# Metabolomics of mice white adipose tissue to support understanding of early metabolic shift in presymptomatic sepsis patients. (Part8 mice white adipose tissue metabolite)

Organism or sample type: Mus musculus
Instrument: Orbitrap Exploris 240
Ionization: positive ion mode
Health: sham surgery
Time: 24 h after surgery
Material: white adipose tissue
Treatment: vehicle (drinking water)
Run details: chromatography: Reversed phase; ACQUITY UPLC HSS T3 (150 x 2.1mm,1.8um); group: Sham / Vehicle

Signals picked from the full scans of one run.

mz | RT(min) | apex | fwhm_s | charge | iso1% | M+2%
165.127 | 7.39 | 5.1e5 | 3 | - | - | -
243.088 | 7.40 | 8.9e5 | 3 | - | - | -
746.932 | 7.40 | 6.7e5 | 5 | - | - | -
225.043 | 7.40 | 6.0e5 | 3 | - | - | -
165.091 | 7.40 | 4.2e5 | 5 | - | - | -
747.181 | 7.41 | 8.0e5 | 3 | - | - | -
187.133 | 7.41 | 3.6e5 | 3 | - | - | -
766.878 | 7.43 | 1.0e6 | 2 | - | - | -
828.226 | 7.43 | 9.9e5 | 3 | - | - | -
767.064 | 7.43 | 6.8e5 | 3 | - | - | -
767.213 | 7.43 | 5.9e5 | 4 | - | - | -
739.596 | 7.43 | 5.4e5 | 5 | - | - | -
796.605 | 7.44 | 9.6e5 | 5 | - | - | -
796.488 | 7.44 | 9.5e5 | 3 | - | - | -
796.413 | 7.44 | 8.4e5 | 5 | - | - | -
796.373 | 7.44 | 7.5e5 | 3 | - | - | -
766.989 | 7.44 | 7.1e5 | 3 | - | - | -
828.427 | 7.44 | 7.0e5 | 3 | - | - | -
910.179 | 7.44 | 5.9e5 | 3 | 3 | 141 | -
862.819 | 7.44 | 5.5e5 | 5 | - | - | -
219.138 | 7.45 | 3.6e5 | 5 | - | - | -
762.074 | 7.45 | 3.4e5 | 5 | - | - | -
798.639 | 7.45 | 3.1e5 | 5 | - | - | -
686.643 | 7.46 | 6.3e5 | 3 | - | - | -
773.912 | 7.46 | 3.2e5 | 3 | - | - | -
167.107 | 7.49 | 4.5e5 | 19 | - | - | -
798.563 | 7.49 | 3.1e5 | 5 | - | - | -
101.060 | 7.49 | 2.5e5 | 6 | - | - | -
771.236 | 7.50 | 6.1e5 | 4 | - | - | -
770.837 | 7.50 | 5.9e5 | 3 | - | - | -
123.117 | 7.50 | 2.4e5 | 15 | - | - | -
293.196 | 7.53 | 5.2e5 | 4 | - | - | -
755.026 | 7.54 | 6.9e5 | 3 | - | - | -
211.133 | 7.54 | 2.4e5 | 9 | - | - | -
300.278 | 7.56 | 9.4e5 | 3 | - | - | -
249.112 | 7.56 | 5.2e5 | 3 | - | - | -
197.151 | 7.58 | 6.8e5 | 3 | - | - | -
109.065 | 7.58 | 5.8e5 | 3 | - | - | -
151.112 | 7.58 | 4.3e5 | 4 | - | - | -
640.391 | 7.58 | 4.2e5 | 3 | - | - | -
315.134 | 7.58 | 3.6e5 | 3 | - | - | -
268.188 | 7.59 | 7.8e5 | 3 | - | - | -
236.162 | 7.59 | 7.4e5 | 3 | - | - | -
179.143 | 7.59 | 3.2e5 | 5 | - | - | -
798.801 | 7.59 | 3.2e5 | 7 | - | - | -
215.164 | 7.59 | 2.4e5 | 6 | - | - | -
227.128 | 7.60 | 2.9e5 | 12 | - | - | -
216.196 | 7.61 | 8.6e5 | 3 | - | - | -
225.110 | 7.61 | 6.4e5 | 3 | - | - | -
217.143 | 7.61 | 4.9e5 | 3 | - | - | -
125.096 | 7.61 | 2.3e5 | 5 | - | - | -
99.044 | 7.63 | 1.0e6 | 3 | - | - | -
181.122 | 7.63 | 1.0e6 | 4 | - | - | -
461.291 | 7.63 | 8.5e5 | 3 | - | - | -
439.278 | 7.63 | 6.8e5 | 3 | - | - | -
185.117 | 7.63 | 5.0e5 | 9 | - | - | -
213.149 | 7.63 | 2.4e5 | 14 | - | - | -
505.317 | 7.64 | 9.0e5 | 2 | - | - | -
483.304 | 7.64 | 7.9e5 | 3 | - | - | -
527.330 | 7.65 | 7.7e5 | 3 | - | - | -
549.343 | 7.65 | 6.4e5 | 3 | - | - | -
169.122 | 7.65 | 5.7e5 | 5 | - | - | -
209.115 | 7.66 | 3.4e5 | 3 | - | - | -
271.190 | 7.66 | 2.5e5 | 6 | - | - | -
251.201 | 7.66 | 2.0e5 | 5 | - | - | -
186.149 | 7.67 | 7.7e5 | 4 | - | - | -
315.134 | 7.67 | 6.9e5 | 3 | - | - | -
241.141 | 7.67 | 6.6e5 | 3 | - | - | -
187.133 | 7.67 | 4.7e5 | 5 | - | - | -
683.378 | 7.67 | 4.0e5 | 3 | - | - | -
201.148 | 7.67 | 3.7e5 | 9 | - | - | -
137.096 | 7.67 | 2.6e5 | 7 | - | - | -
173.117 | 7.67 | 2.4e5 | 4 | - | - | -
311.183 | 7.67 | 1.9e5 | 3 | - | - | -
174.128 | 7.67 | 1.8e5 | 4 | - | - | -
367.269 | 7.68 | 1.0e6 | 5 | - | - | -
144.138 | 7.68 | 6.6e5 | 3 | - | - | -
337.116 | 7.68 | 6.0e5 | 3 | - | - | -
74.060 | 7.68 | 1.8e5 | 7 | - | - | -
239.128 | 7.69 | 3.5e5 | 3 | - | - | -
153.127 | 7.69 | 3.2e5 | 3 | - | - | -
239.164 | 7.69 | 2.2e5 | 6 | - | - | -
117.091 | 7.69 | 2.0e5 | 3 | - | - | -
436.254 | 7.69 | 1.8e5 | 3 | - | - | -
231.159 | 7.69 | 1.7e5 | 3 | - | - | -
264.873 | 7.70 | 2.5e5 | 8 | - | - | -
177.127 | 7.70 | 2.2e5 | 7 | - | - | -
211.133 | 7.70 | 2.0e5 | 5 | - | - | -
682.290 | 7.71 | 2.4e5 | 7 | - | - | -
353.266 | 7.71 | 2.3e5 | 5 | - | - | -
257.115 | 7.72 | 1.0e6 | 3 | - | - | -
273.110 | 7.72 | 6.8e5 | 3 | - | - | -
200.165 | 7.72 | 5.1e5 | 3 | - | - | -
267.195 | 7.72 | 4.4e5 | 3 | - | - | -
259.190 | 7.72 | 2.6e5 | 4 | - | - | -
225.149 | 7.73 | 3.4e5 | 3 | - | - | -
88.968 | 7.73 | 2.3e5 | 70 | - | - | -
199.180 | 7.75 | 4.5e5 | 5 | - | - | -
242.212 | 7.76 | 9.1e5 | 3 | - | - | -
227.212 | 7.76 | 8.9e5 | 3 | - | - | -
203.086 | 7.76 | 4.8e5 | 11 | - | - | -
246.222 | 7.76 | 3.8e5 | 3 | - | - | -
97.101 | 7.76 | 3.6e5 | 4 | - | - | -
119.085 | 7.76 | 2.6e5 | 5 | - | - | -
121.101 | 7.76 | 2.3e5 | 14 | - | - | -
115.075 | 7.76 | 2.3e5 | 9 | - | - | -
95.085 | 7.77 | 7.1e5 | 5 | - | - | -
236.136 | 7.77 | 5.6e5 | 9 | - | - | -
133.101 | 7.77 | 3.0e5 | 4 | - | - | -
151.148 | 7.77 | 2.7e5 | 4 | - | - | -
241.177 | 7.78 | 6.9e5 | 3 | - | - | -
255.159 | 7.78 | 5.8e5 | 4 | - | - | -
123.080 | 7.78 | 2.7e5 | 28 | - | - | -
177.091 | 7.78 | 2.5e5 | 5 | - | - | -
255.196 | 7.79 | 2.2e5 | 3 | - | - | -
195.138 | 7.80 | 4.1e5 | 8 | - | - | -
217.143 | 7.80 | 3.7e5 | 3 | - | - | -
221.154 | 7.80 | 2.6e5 | 12 | - | - | -
346.222 | 7.81 | 7.5e5 | 3 | - | - | -
259.130 | 7.81 | 6.4e5 | 3 | - | - | -
175.112 | 7.81 | 6.2e5 | 3 | - | - | -
191.164 | 7.81 | 5.4e5 | 3 | - | - | -
269.174 | 7.81 | 2.4e5 | 24 | - | - | -
211.133 | 7.81 | 1.7e5 | 22 | - | - | -
289.141 | 7.82 | 1.0e6 | 7 | - | - | -
237.079 | 7.82 | 6.6e5 | 3 | - | - | -
264.055 | 7.82 | 5.3e5 | 3 | - | - | -
264.873 | 7.82 | 2.6e5 | 60 | - | - | -
200.165 | 7.82 | 1.8e5 | 4 | - | - | -
215.164 | 7.83 | 4.3e5 | 5 | - | - | -
207.032 | 7.83 | 4.3e5 | 3 | - | - | -
183.138 | 7.83 | 3.5e5 | 6 | - | - | -
229.143 | 7.83 | 1.8e5 | 3 | - | - | -
170.154 | 7.84 | 8.1e5 | 3 | - | - | -
237.157 | 7.84 | 6.9e5 | 3 | - | - | -
241.141 | 7.84 | 5.8e5 | 3 | - | - | -
240.196 | 7.84 | 4.5e5 | 3 | - | - | -
201.148 | 7.84 | 4.4e5 | 3 | - | - | -
100.076 | 7.84 | 2.8e5 | 7 | - | - | -
173.117 | 7.84 | 1.4e5 | 4 | - | - | -
81.070 | 7.86 | 5.3e5 | 5 | - | - | -
308.170 | 7.86 | 5.0e5 | 4 | - | - | -
237.147 | 7.86 | 4.3e5 | 10 | - | - | -
137.132 | 7.86 | 3.8e5 | 4 | - | - | -
185.154 | 7.86 | 2.6e5 | 5 | - | - | -
99.044 | 7.86 | 1.9e5 | 8 | - | - | -
97.065 | 7.86 | 1.5e5 | 36 | - | - | -
442.337 | 7.87 | 7.2e5 | 5 | - | - | -
317.243 | 7.87 | 5.7e5 | 3 | - | - | -
102.091 | 7.87 | 3.6e5 | 5 | - | - | -
153.127 | 7.87 | 2.5e5 | 7 | - | - | -
281.174 | 7.87 | 1.9e5 | 7 | - | - | -
450.825 | 7.88 | 1.8e5 | 59 | - | - | -
203.081 | 7.88 | 1.7e5 | 35 | - | - | -
348.990 | 7.89 | 6.0e5 | 3 | - | - | -
254.994 | 7.89 | 5.8e5 | 3 | - | - | -
350.987 | 7.89 | 5.7e5 | 3 | - | - | -
98.984 | 7.89 | 5.0e5 | 3 | - | - | -
176.989 | 7.89 | 4.7e5 | 3 | - | - | -
268.238 | 7.89 | 1.8e5 | 4 | - | - | -
392.228 | 7.90 | 5.3e5 | 3 | - | - | -
244.206 | 7.90 | 3.8e5 | 4 | - | - | -
133.086 | 7.90 | 1.6e5 | 57 | - | - | -
90.977 | 7.91 | 3.6e5 | 89 | - | - | -
253.143 | 7.91 | 2.6e5 | 3 | - | - | -
415.212 | 7.91 | 2.2e5 | 3 | - | - | -
207.174 | 7.91 | 2.0e5 | 16 | - | - | -
308.186 | 7.92 | 3.9e5 | 3 | - | - | -
197.154 | 7.92 | 3.3e5 | 20 | - | - | -
202.180 | 7.93 | 8.1e5 | 3 | - | - | -
266.139 | 7.93 | 5.9e5 | 4 | - | - | -
210.185 | 7.93 | 2.6e5 | 4 | - | - | -
242.175 | 7.93 | 2.4e5 | 3 | - | - | -
179.143 | 7.93 | 2.0e5 | 12 | - | - | -
181.159 | 7.93 | 1.7e5 | 5 | - | - | -
310.310 | 7.93 | 1.2e5 | 7 | - | - | -
229.068 | 7.93 | 1.1e5 | 3 | - | - | -
242.211 | 7.94 | 4.7e5 | 4 | - | - | -
264.194 | 7.94 | 2.3e5 | 3 | - | - | -
207.138 | 7.94 | 1.2e5 | 7 | - | - | -
226.142 | 7.94 | 1.1e5 | 20 | - | - | -
620.291 | 7.95 | 7.6e5 | 3 | - | - | -
283.190 | 7.95 | 1.7e5 | 3 | - | - | -
169.086 | 7.95 | 1.6e5 | 55 | - | - | -
141.091 | 7.95 | 1.2e5 | 5 | - | - | -
396.274 | 7.96 | 3.9e5 | 3 | - | - | -
203.128 | 7.96 | 2.7e5 | 5 | - | - | -
340.348 | 7.96 | 2.6e5 | 18 | - | - | -
369.384 | 7.96 | 2.6e5 | 19 | - | - | -
177.127 | 7.98 | 9.3e5 | 3 | - | - | -
97.101 | 7.98 | 6.4e5 | 3 | - | - | -
135.080 | 7.98 | 6.2e5 | 3 | - | - | -
179.107 | 7.98 | 3.7e5 | 3 | - | - | -
277.179 | 7.98 | 3.3e5 | 5 | - | - | -
217.143 | 7.98 | 2.8e5 | 7 | - | - | -
263.164 | 7.98 | 2.8e5 | 8 | - | - | -
311.185 | 7.98 | 2.6e5 | 3 | - | - | -
71.086 | 7.98 | 1.8e5 | 28 | - | - | -
163.075 | 7.98 | 1.8e5 | 6 | - | - | -
221.117 | 7.98 | 1.5e5 | 5 | - | - | -
88.112 | 7.98 | 1.5e5 | 5 | - | - | -
115.075 | 7.98 | 1.3e5 | 51 | - | - | -
309.204 | 7.99 | 5.3e5 | 5 | - | - | -
427.317 | 7.99 | 3.6e5 | 3 | - | - | -
187.148 | 7.99 | 3.2e5 | 4 | - | - | -
223.169 | 7.99 | 2.9e5 | 20 | - | - | -
205.159 | 7.99 | 2.6e5 | 6 | - | - | -
382.297 | 7.99 | 1.8e5 | 10 | - | - | -
255.195 | 7.99 | 1.4e5 | 7 | - | - | -
168.919 | 7.99 | 1.3e5 | 7 | - | - | -
521.992 | 7.99 | 1.2e5 | 5 | - | - | -
173.117 | 7.99 | 1.2e5 | 7 | - | - | -
177.993 | 7.99 | 1.1e5 | 5 | - | - | -
283.175 | 8.00 | 1.3e5 | 51 | - | - | -
228.269 | 8.01 | 8.4e5 | 3 | - | - | -
213.149 | 8.01 | 3.5e5 | 7 | - | - | -
213.185 | 8.01 | 2.3e5 | 21 | - | - | -
372.244 | 8.01 | 2.3e5 | 59 | - | - | -
174.128 | 8.01 | 1.7e5 | 59 | - | - | -
139.112 | 8.01 | 1.4e5 | 3 | - | - | -
301.141 | 8.01 | 1.2e5 | 7 | - | - | -
376.298 | 8.02 | 5.4e5 | 22 | - | - | -
490.265 | 8.02 | 4.1e5 | 3 | - | - | -
285.206 | 8.02 | 3.2e5 | 4 | - | - | -
267.195 | 8.02 | 2.8e5 | 13 | - | - | -
241.143 | 8.02 | 2.3e5 | 4 | - | - | -
307.188 | 8.02 | 2.3e5 | 5 | - | - | -
227.128 | 8.02 | 1.4e5 | 10 | - | - | -
313.077 | 8.02 | 1.1e5 | 5 | - | - | -
295.190 | 8.03 | 5.2e5 | 3 | - | - | -
318.281 | 8.03 | 4.3e5 | 3 | - | - | -
446.238 | 8.03 | 4.0e5 | 3 | - | - | -
299.062 | 8.03 | 2.8e5 | 9 | - | - | -
297.242 | 8.03 | 2.4e5 | 4 | - | - | -
279.232 | 8.03 | 2.2e5 | 7 | - | - | -
198.185 | 8.04 | 1.0e6 | 3 | - | - | -
382.837 | 8.04 | 2.3e5 | 70 | - | - | -
500.379 | 8.04 | 1.7e5 | 5 | - | - | -
269.211 | 8.05 | 2.8e5 | 4 | - | - | -
196.170 | 8.05 | 1.7e5 | 59 | - | - | -
371.315 | 8.05 | 1.4e5 | 56 | - | - | -
236.072 | 8.05 | 1.3e5 | 47 | - | - | -
137.132 | 8.05 | 1.3e5 | 5 | - | - | -
288.290 | 8.06 | 1.0e6 | 5 | 1 | 22 | -
227.201 | 8.06 | 7.7e5 | 3 | - | - | -
210.185 | 8.06 | 3.3e5 | 3 | - | - | -
384.275 | 8.06 | 3.3e5 | 6 | - | - | -
265.179 | 8.06 | 1.2e5 | 5 | - | - | -
215.093 | 8.06 | 1.2e5 | 12 | - | - | -
151.112 | 8.06 | 1.1e5 | 25 | - | - | -
302.269 | 8.07 | 9.9e5 | 3 | - | - | -
119.086 | 8.07 | 9.1e5 | 3 | - | - | -
437.194 | 8.07 | 8.5e5 | 3 | - | - | -
446.254 | 8.07 | 8.4e5 | 3 | - | - | -
460.270 | 8.07 | 5.1e5 | 3 | - | - | -
319.175 | 8.07 | 4.9e5 | 3 | - | - | -
281.138 | 8.07 | 4.6e5 | 3 | - | - | -
488.301 | 8.07 | 3.5e5 | 3 | - | - | -
184.170 | 8.07 | 3.2e5 | 3 | - | - | -
453.168 | 8.07 | 3.0e5 | 3 | - | - | -
397.201 | 8.07 | 2.5e5 | 3 | - | - | -
167.091 | 8.07 | 2.2e5 | 59 | - | - | -
74.060 | 8.07 | 1.9e5 | 61 | - | - | -
217.106 | 8.07 | 1.8e5 | 18 | - | - | -
183.174 | 8.07 | 1.6e5 | 25 | - | - | -
299.222 | 8.07 | 1.1e5 | 3 | - | - | -
325.199 | 8.07 | 1.1e5 | 8 | - | - | -
241.180 | 8.07 | 1.0e5 | 4 | - | - | -
134.959 | 8.07 | 9.6e4 | 12 | - | - | -
173.154 | 8.08 | 4.5e5 | 4 | - | - | -
271.188 | 8.08 | 2.9e5 | 5 | - | - | -
115.112 | 8.08 | 2.4e5 | 5 | - | - | -
251.173 | 8.08 | 2.1e5 | 3 | - | - | -
117.091 | 8.08 | 1.2e5 | 19 | - | - | -
263.889 | 8.08 | 1.2e5 | 51 | - | - | -
235.132 | 8.08 | 1.1e5 | 11 | - | - | -
616.177 | 8.10 | 6.3e5 | 3 | 1 | 43 | -
236.165 | 8.10 | 4.4e5 | 4 | - | - | -
254.211 | 8.10 | 4.0e5 | 4 | - | - | -
620.364 | 8.10 | 2.8e5 | 3 | - | - | -
359.316 | 8.10 | 2.3e5 | 58 | - | - | -
146.081 | 8.10 | 1.3e5 | 51 | - | - | -
678.338 | 8.10 | 9.9e4 | 18 | - | - | -
281.174 | 8.10 | 9.8e4 | 9 | - | - | -
230.248 | 8.11 | 7.6e5 | 3 | - | - | -
225.091 | 8.11 | 2.5e5 | 3 | - | - | -
267.157 | 8.11 | 1.7e5 | 10 | - | - | -
217.122 | 8.12 | 8.5e5 | 3 | - | - | -
214.253 | 8.12 | 5.0e5 | 4 | - | - | -
381.298 | 8.12 | 3.9e5 | 58 | - | - | -
283.188 | 8.12 | 3.0e5 | 4 | - | - | -
128.107 | 8.12 | 1.3e5 | 43 | - | - | -
179.107 | 8.12 | 1.3e5 | 10 | - | - | -
99.044 | 8.12 | 1.1e5 | 13 | - | - | -
129.055 | 8.13 | 8.7e5 | 3 | - | - | -
331.217 | 8.13 | 3.0e5 | 4 | - | - | -
377.300 | 8.13 | 2.9e5 | 4 | - | - | -
249.146 | 8.14 | 8.3e5 | 3 | - | - | -
189.112 | 8.14 | 7.2e5 | 3 | - | - | -
430.347 | 8.14 | 6.5e5 | 3 | - | - | -
143.070 | 8.14 | 4.1e5 | 3 | - | - | -
253.180 | 8.14 | 3.8e5 | 11 | - | - | -
706.329 | 8.14 | 3.7e5 | 3 | - | - | -
111.044 | 8.14 | 2.8e5 | 3 | - | - | -
149.132 | 8.14 | 2.5e5 | 3 | - | - | -
175.148 | 8.14 | 1.7e5 | 10 | - | - | -
167.143 | 8.14 | 1.4e5 | 10 | - | - | -
139.075 | 8.14 | 1.3e5 | 3 | - | - | -
310.235 | 8.15 | 6.7e5 | 3 | - | - | -
135.117 | 8.15 | 3.6e5 | 4 | - | - | -
153.127 | 8.15 | 3.3e5 | 4 | - | - | -
177.127 | 8.15 | 3.2e5 | 5 | - | - | -
253.141 | 8.15 | 3.1e5 | 4 | - | - | -
239.200 | 8.15 | 2.2e5 | 6 | - | - | -
197.190 | 8.15 | 1.4e5 | 7 | - | - | -
116.071 | 8.15 | 1.2e5 | 44 | - | - | -
137.132 | 8.15 | 1.1e5 | 7 | - | - | -
290.269 | 8.16 | 1.0e6 | 3 | - | - | -
294.206 | 8.16 | 4.3e5 | 3 | - | - | -
149.096 | 8.16 | 4.1e5 | 3 | - | - | -
219.174 | 8.16 | 3.7e5 | 5 | - | - | -
237.185 | 8.16 | 2.7e5 | 15 | - | - | -
149.060 | 8.16 | 2.4e5 | 4 | - | - | -
201.128 | 8.16 | 2.2e5 | 7 | - | - | -
221.190 | 8.16 | 2.0e5 | 3 | - | - | -
294.183 | 8.16 | 1.9e5 | 3 | - | - | -
272.258 | 8.16 | 1.7e5 | 5 | - | - | -
141.091 | 8.16 | 1.5e5 | 43 | - | - | -
211.206 | 8.16 | 1.5e5 | 5 | - | - | -
299.162 | 8.16 | 1.2e5 | 3 | - | - | -
195.102 | 8.16 | 1.2e5 | 5 | - | - | -
387.193 | 8.17 | 4.7e5 | 3 | - | - | -
182.009 | 8.17 | 1.8e5 | 3 | - | - | -
301.141 | 8.17 | 1.3e5 | 40 | - | - | -
193.195 | 8.17 | 1.1e5 | 3 | - | - | -
91.054 | 8.17 | 1.0e5 | 13 | - | - | -
168.919 | 8.18 | 1.0e5 | 11 | - | - | -
427.267 | 8.18 | 9.3e4 | 3 | - | - | -
382.301 | 8.19 | 9.2e4 | 9 | - | - | -
304.894 | 8.21 | 4.2e5 | 90 | - | - | -
685.436 | 8.21 | 1.5e5 | 39 | - | - | -
135.080 | 8.22 | 1.0e6 | 3 | - | - | -
311.128 | 8.22 | 5.9e5 | 3 | - | - | -
223.075 | 8.22 | 3.6e5 | 3 | - | - | -
252.172 | 8.22 | 3.2e5 | 3 | - | - | -
451.353 | 8.22 | 2.7e5 | 3 | - | - | -
130.159 | 8.22 | 2.4e5 | 76 | - | - | -
217.162 | 8.22 | 2.4e5 | 9 | - | - | -
356.186 | 8.22 | 2.3e5 | 5 | - | - | -
358.222 | 8.22 | 2.1e5 | 3 | - | - | -
363.099 | 8.22 | 1.9e5 | 5 | - | - | -
190.077 | 8.22 | 9.1e4 | 5 | - | - | -
230.248 | 8.23 | 6.1e5 | 3 | - | - | -
344.243 | 8.23 | 2.4e5 | 3 | - | - | -
304.248 | 8.23 | 2.2e5 | 57 | - | - | -
327.217 | 8.23 | 2.0e5 | 3 | - | - | -
205.122 | 8.23 | 1.3e5 | 9 | - | - | -
248.900 | 8.23 | 1.2e5 | 11 | - | - | -
300.202 | 8.23 | 9.8e4 | 40 | - | - | -
368.425 | 8.23 | 9.4e4 | 10 | - | - | -
177.055 | 8.24 | 7.5e5 | 3 | - | - | -
163.039 | 8.24 | 4.9e5 | 4 | - | - | -
129.127 | 8.24 | 3.3e5 | 3 | - | - | -
237.079 | 8.24 | 1.8e5 | 5 | - | - | -
175.090 | 8.24 | 9.5e4 | 13 | - | - | -
239.162 | 8.25 | 8.8e5 | 4 | 1 | 13 | -
251.128 | 8.25 | 4.6e5 | 3 | - | - | -
203.143 | 8.25 | 4.0e5 | 3 | - | - | -
245.100 | 8.25 | 1.9e5 | 60 | - | - | -
432.280 | 8.25 | 1.3e5 | 35 | - | - | -
366.865 | 8.25 | 9.6e4 | 8 | - | - | -
654.259 | 8.25 | 9.4e4 | 18 | - | - | -
111.117 | 8.26 | 1.0e6 | 5 | - | - | -
304.300 | 8.26 | 7.4e5 | 3 | - | - | -
263.082 | 8.26 | 4.3e5 | 5 | - | - | -
624.391 | 8.26 | 3.3e5 | 3 | - | - | -
342.170 | 8.26 | 2.5e5 | 3 | - | - | -
194.116 | 8.26 | 2.0e5 | 60 | - | - | -
200.173 | 8.26 | 1.5e5 | 33 | - | - | -
113.096 | 8.26 | 1.1e5 | 16 | - | - | -
513.824 | 8.27 | 8.8e5 | 3 | - | - | -
229.143 | 8.27 | 6.2e5 | 3 | - | - | -
343.209 | 8.27 | 2.1e5 | 3 | - | - | -
413.266 | 8.27 | 1.1e5 | 41 | - | - | -
337.075 | 8.28 | 9.5e5 | 3 | 1 | 24 | -
224.062 | 8.28 | 9.2e5 | 3 | - | - | -
299.062 | 8.28 | 8.8e5 | 3 | - | - | -
332.120 | 8.28 | 8.6e5 | 3 | - | - | -
225.061 | 8.28 | 7.8e5 | 3 | - | - | -
298.082 | 8.28 | 7.3e5 | 3 | - | - | -
491.811 | 8.28 | 7.3e5 | 3 | - | - | -
288.253 | 8.28 | 7.3e5 | 3 | - | - | -
447.283 | 8.28 | 6.5e5 | 3 | - | - | -
430.888 | 8.28 | 5.9e5 | 3 | - | - | -
299.078 | 8.28 | 4.5e5 | 3 | - | - | -
432.885 | 8.28 | 3.7e5 | 3 | - | - | -
428.891 | 8.28 | 3.2e5 | 3 | - | - | -
281.051 | 8.28 | 2.5e5 | 3 | - | - | -
243.195 | 8.28 | 2.4e5 | 7 | - | - | -
225.043 | 8.28 | 2.4e5 | 3 | - | - | -
